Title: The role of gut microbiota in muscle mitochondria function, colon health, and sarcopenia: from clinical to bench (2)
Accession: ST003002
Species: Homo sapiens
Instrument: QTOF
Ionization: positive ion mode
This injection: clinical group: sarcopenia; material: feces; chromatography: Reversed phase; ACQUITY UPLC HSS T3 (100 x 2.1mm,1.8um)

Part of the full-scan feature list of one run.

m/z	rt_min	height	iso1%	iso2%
295.164	9.63	5.5e2	-	-
369.264	9.63	5.1e2	-	-
80.948	9.63	4.7e2	-	-
341.205	9.63	4.5e2	-	-
423.272	9.63	4.4e2	-	-
391.246	9.63	4.3e2	-	-
158.964	9.64	4.2e2	-	-
1062.633	9.65	4.3e2	-	-
314.268	9.67	3.5e2	-	-
207.158	9.68	3.2e2	-	-
526.430	9.72	3.1e2	-	-
471.307	9.74	2.9e2	-	-
264.268	9.75	7.1e2	-	-
359.293	9.75	4.6e2	-	-
459.346	9.75	4.2e2	-	-
517.349	9.75	4.1e2	-	-
342.300	9.75	6.9e2	-	-
295.226	9.76	3.2e2	-	-
305.245	9.78	3.9e2	-	-
444.355	9.79	3.7e2	-	-
165.090	9.79	3.4e2	-	-
337.235	9.80	2.8e2	-	-
467.239	9.81	3.1e2	-	-
623.508	9.84	3.7e2	-	-
645.501	9.84	7.4e2	39	-
485.359	9.84	6.1e2	-	-
352.247	9.85	5.0e2	-	-
639.486	9.86	4.2e2	-	-
419.277	9.87	4.0e2	-	-
443.351	9.88	9.3e2	31	-
459.346	9.88	3.0e2	-	-
101.071	9.88	2.6e2	-	-
461.362	9.89	5.9e2	-	-
163.133	9.89	5.5e2	-	-
455.313	9.92	4.4e2	-	-
229.142	9.92	4.2e2	-	-
333.203	9.92	3.3e2	-	-
351.250	9.93	7.0e2	-	-
104.993	9.93	6.6e2	-	-
311.257	9.93	6.4e2	-	-
570.915	9.93	2.8e2	-	-
335.219	9.94	2.9e2	-	-
592.325	9.95	9.3e2	42	-
295.226	9.95	2.9e2	-	-
598.395	9.98	9.4e2	-	-
552.272	9.98	4.3e2	-	-
89.060	9.98	3.1e2	-	-
524.370	9.99	6.3e2	-	-
688.519	10.00	5.3e2	-	-
165.090	10.00	3.4e2	-	-
570.457	10.02	2.8e2	-	-
644.492	10.03	8.7e2	-	-
605.422	10.07	3.5e2	-	-
561.397	10.08	5.5e2	-	-
641.471	10.09	5.7e2	-	-
316.285	10.09	4.1e2	-	-
590.308	10.11	7.6e2	41	-
344.316	10.11	6.3e2	-	-
517.370	10.12	6.2e2	-	-
445.331	10.13	6.0e2	-	-
485.323	10.13	5.5e2	-	-
239.148	10.14	3.1e2	-	-
479.312	10.15	3.1e2	-	-
195.123	10.16	3.5e2	-	-
335.219	10.16	2.9e2	-	-
305.245	10.17	6.1e2	-	-
408.376	10.19	3.8e2	-	-
341.266	10.19	3.9e2	-	-
89.060	10.19	3.7e2	-	-
151.096	10.19	3.2e2	-	-
385.292	10.20	8.6e2	-	-
441.372	10.20	7.1e2	-	-
425.366	10.20	4.0e2	-	-
428.364	10.20	3.4e2	-	-
439.320	10.21	4.0e2	-	-
336.312	10.21	4.0e2	-	-
363.311	10.21	3.4e2	-	-
380.337	10.22	8.8e2	-	-
482.405	10.23	3.2e2	-	-
107.967	10.24	8.5e2	-	-
419.279	10.24	7.4e2	-	-
165.091	10.24	2.7e2	-	-
279.232	10.24	3.1e2	-	-
557.292	10.25	3.8e2	-	-
574.319	10.27	8.3e2	43	-
579.274	10.27	4.8e2	-	-
323.294	10.28	4.8e2	-	-
229.141	10.28	3.2e2	-	-
406.331	10.29	6.8e2	-	-
363.287	10.29	6.7e2	-	-
570.915	10.31	2.8e2	-	-
469.328	10.34	4.6e2	-	-
376.319	10.34	4.3e2	-	-
436.341	10.35	5.1e2	-	-
336.325	10.36	6.1e2	-	-
349.274	10.38	4.2e2	-	-
377.267	10.38	4.1e2	-	-
403.283	10.39	6.5e2	-	-
404.290	10.39	5.0e2	-	-
499.339	10.42	2.9e2	-	-
